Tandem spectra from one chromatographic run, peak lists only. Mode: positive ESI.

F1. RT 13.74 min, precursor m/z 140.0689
strong (>30%): 55.9341 67.9352 72.9370 98.9750
medium (5-30%): 56.9426 68.9356 71.9292 71.9521 79.9863 83.9310 84.9585 96.9956 100.9309 128.9372

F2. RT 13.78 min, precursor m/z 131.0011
strong (>30%): 71.9284 72.9371 90.9036
medium (5-30%): 55.9337 56.9642 59.9321 60.9878 61.9290 62.9817 88.9557 89.9399 92.9005 96.9946 108.9861

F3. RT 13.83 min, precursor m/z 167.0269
strong (>30%): 72.9372 84.9593 125.9860
medium (5-30%): 78.9982 100.9272 101.0060 120.0791 120.9957 122.0078 125.9625 129.9583 130.9904 147.9695 161.9480

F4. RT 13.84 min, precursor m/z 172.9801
strong (>30%): 71.9285 72.9370 84.9599 90.9041 106.9911 113.9863 131.9294 132.0033 147.9679 161.9470
medium (5-30%): 88.9531 100.9671 130.9649 160.9913

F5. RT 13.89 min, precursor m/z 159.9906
strong (>30%): 55.9338 71.9292 72.9367 84.9604 89.9393 98.9755 114.9848 116.9745 128.9506
medium (5-30%): 70.9585 106.9956 113.9653 116.9265 132.9600

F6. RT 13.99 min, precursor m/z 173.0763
strong (>30%): 55.9331 71.9290 72.9366 84.9599 88.0148 90.9035 92.9016
medium (5-30%): 60.9861 87.9524 88.9065 89.9417 116.9320 123.9730 138.9512

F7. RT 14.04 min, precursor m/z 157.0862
strong (>30%): 72.9373
medium (5-30%): 56.9422 71.9287 73.9363 84.9591 89.9402 98.9757 100.9439 116.9852
weak (<5%): 57.9343 67.9358 68.9411 68.9521 99.9342

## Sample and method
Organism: Penicillium atramentosum
Acquired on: impact
Sample: medium: cheese curd agar; strain: RS17; treatment: monoculture (no partner)
Study: Fungi IKproject pooledbiologicalreplicates MS2
